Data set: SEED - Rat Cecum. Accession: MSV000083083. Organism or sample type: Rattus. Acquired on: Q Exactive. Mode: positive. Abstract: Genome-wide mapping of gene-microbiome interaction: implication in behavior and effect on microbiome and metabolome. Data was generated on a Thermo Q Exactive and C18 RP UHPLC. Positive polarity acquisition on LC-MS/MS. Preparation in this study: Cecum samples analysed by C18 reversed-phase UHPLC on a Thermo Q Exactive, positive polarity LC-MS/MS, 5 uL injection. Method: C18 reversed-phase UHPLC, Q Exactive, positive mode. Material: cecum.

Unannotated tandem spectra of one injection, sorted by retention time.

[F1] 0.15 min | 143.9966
peak_mz	Intensity %
126.9555	2
125.9640	2
122.0191	40
121.9661	9
120.9811	2
120.0235	34
102.9703	14
102.9482	3
102.0131	5
97.0076	13
84.9597	100
83.9299	2

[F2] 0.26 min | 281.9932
peak_mz	Intensity %
281.9928	2
222.0210	2
215.0099	4
214.0060	100
192.0245	2
150.0768	10
149.9924	4
120.0030	11
105.1102	2
104.1070	2

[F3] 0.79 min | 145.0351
peak_mz	Intensity %
122.0191	100
121.9660	10
102.9705	3
97.0078	7
84.9597	22

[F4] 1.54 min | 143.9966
peak_mz	Intensity %
122.0191	48
121.9659	9
120.9806	6
120.0234	41
102.9702	15
102.0130	3
97.0075	15
84.9597	100

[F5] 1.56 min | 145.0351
peak_mz	Intensity %
122.0191	100
121.9659	12
104.0085	3
97.0076	7
84.9597	24

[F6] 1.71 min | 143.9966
peak_mz	Intensity %
122.0190	50
121.9660	6
120.9805	3
120.0233	46
102.9701	19
102.0129	3
97.0073	15
84.9596	100
78.9971	3

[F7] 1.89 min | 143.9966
peak_mz	Intensity %
122.0190	49
121.9660	10
120.9805	3
120.0234	43
102.9701	17
102.0131	2
97.0075	15
84.9597	100
78.9969	2

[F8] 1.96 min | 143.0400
peak_mz	Intensity %
120.9809	2
120.0234	100
118.9674	2
102.9701	12
102.0128	9
97.0076	21
84.9597	72
78.9971	7
60.9868	2

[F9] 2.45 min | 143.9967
peak_mz	Intensity %
122.0190	60
121.9660	20
120.9807	3
120.0233	62
102.9701	14
102.0127	5
97.0074	17
84.9596	100
78.9971	6
62.9294	3

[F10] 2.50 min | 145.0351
peak_mz	Intensity %
122.0190	100
121.9658	25
104.0085	4
103.9550	3
97.0075	6
84.9597	14
78.9971	2
62.9293	3

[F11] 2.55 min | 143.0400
peak_mz	Intensity %
120.9803	2
120.9646	3
120.0233	100
102.9701	8
102.0129	12
97.0074	24
88.0230	2
84.9596	64
78.9971	6
60.9869	3
60.9579	3

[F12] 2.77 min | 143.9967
peak_mz	Intensity %
122.0190	73
121.9659	27
121.0269	3
120.9809	2
120.0233	79
102.9702	18
102.0130	6
97.0073	27
84.9596	100
78.9971	8
62.9294	3
60.9868	3
60.9578	3

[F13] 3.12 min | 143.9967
peak_mz	Intensity %
122.0189	82
121.9659	32
120.9646	3
120.0234	79
103.9554	8
102.9701	14
102.0131	8
97.0075	25
84.9597	100
79.0179	7
78.9969	5
62.9294	5
60.9580	3

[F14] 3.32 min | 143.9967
peak_mz	Intensity %
122.0189	100
121.9659	41
120.9647	2
120.0234	77
117.0697	2
104.0085	4
103.9552	8
103.0540	2
102.9699	14
102.0128	8
97.0074	27
84.9596	96
79.0178	3
78.9971	7
62.9294	7
60.9580	7

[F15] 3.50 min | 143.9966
peak_mz	Intensity %
122.0190	96
121.9658	43
120.9804	3
120.0233	75
103.9554	7
103.0537	2
102.9703	11
102.0132	5
97.0073	27
84.9596	100
79.0179	8
78.9971	9
62.9293	10
60.9580	3

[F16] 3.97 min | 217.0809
peak_mz	Intensity %
217.0811	100
173.8491	4
158.1093	4
158.0293	18
157.0258	80
145.9118	4
80.9479	27
80.0328	4
62.9821	7
51.0491	4

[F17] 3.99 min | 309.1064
peak_mz	Intensity %
309.1063	100
290.2117	4
159.0388	21
57.9208	1

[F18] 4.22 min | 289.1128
peak_mz	Intensity %
274.0746	3
105.0033	100
90.9764	11
87.9771	2
62.9821	13

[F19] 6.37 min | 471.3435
peak_mz	Intensity %
471.3449	100
300.1711	8
78.9748	5

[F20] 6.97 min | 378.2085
peak_mz	Intensity %
355.1942	41
338.1855	12
337.1812	100
335.1676	39
321.3462	9
253.8509	7
251.8496	7
159.1339	7
50.0505	5

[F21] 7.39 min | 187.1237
peak_mz	Intensity %
187.1227	100
151.0628	4
122.9643	14
88.0216	30
83.0855	4
57.0099	3

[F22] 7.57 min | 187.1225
peak_mz	Intensity %
187.1222	100
122.9645	14
88.0214	30

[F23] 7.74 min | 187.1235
peak_mz	Intensity %
187.1225	100
165.7976	2
122.9640	9
88.0215	25
83.0853	5
56.0205	2

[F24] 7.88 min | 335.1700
peak_mz	Intensity %
335.1661	100
333.1488	27
331.1347	5
313.3369	4
247.9457	3
128.9629	4
85.9275	3
79.9239	3
72.9372	6
66.0434	3

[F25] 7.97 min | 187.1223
peak_mz	Intensity %
187.1227	100
145.9802	3
122.9645	20
88.0214	28
83.0858	5

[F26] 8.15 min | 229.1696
peak_mz	Intensity %
229.1900	5
229.1691	100
229.1461	9
228.2320	8
228.1758	17

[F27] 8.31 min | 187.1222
peak_mz	Intensity %
187.1225	100
173.9298	2
154.9534	2
144.0811	2
122.9642	11
88.0216	15
75.0258	2

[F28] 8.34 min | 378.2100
peak_mz	Intensity %
356.1971	8
355.1917	57
338.1848	8
337.1820	100
335.1660	39
333.1487	8
115.9865	4
99.9831	3

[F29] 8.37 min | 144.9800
peak_mz	Intensity %
144.9819	5
121.9659	100
103.9554	14
62.9293	19

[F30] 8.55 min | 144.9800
peak_mz	Intensity %
144.9820	5
121.9659	100
103.9553	13
62.9293	21

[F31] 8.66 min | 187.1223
peak_mz	Intensity %
187.1224	100
145.9799	2
122.9644	9
88.0215	12
83.0854	2
77.0071	1

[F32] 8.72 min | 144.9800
peak_mz	Intensity %
144.9820	5
121.9659	100
103.9554	14
62.9293	20

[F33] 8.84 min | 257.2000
peak_mz	Intensity %
257.2005	100
87.9771	10
86.9386	5
67.9468	4

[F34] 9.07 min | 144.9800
peak_mz	Intensity %
144.9819	4
121.9659	100
120.9646	2
103.9554	14
62.9293	17

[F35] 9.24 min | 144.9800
peak_mz	Intensity %
144.9819	4
121.9660	100
120.9648	2
103.9554	14
62.9293	20

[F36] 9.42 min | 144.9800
peak_mz	Intensity %
144.9818	4
121.9659	100
120.9646	2
103.9554	12
62.9293	18

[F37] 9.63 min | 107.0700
peak_mz	Intensity %
107.0728	100
63.0110	7
53.0390	11
50.0042	6

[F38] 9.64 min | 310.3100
peak_mz	Intensity %
310.3081	100
284.8078	7
269.0620	7
264.9854	14
246.9768	63
245.9846	12
244.9811	8
203.9008	6
160.9647	10
142.9545	12
130.1111	7
71.0310	6
67.8826	5

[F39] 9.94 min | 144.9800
peak_mz	Intensity %
144.9821	4
121.9659	100
103.9553	12
62.9294	19

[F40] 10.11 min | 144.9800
peak_mz	Intensity %
144.9816	5
121.9659	100
103.9552	13
62.9293	20
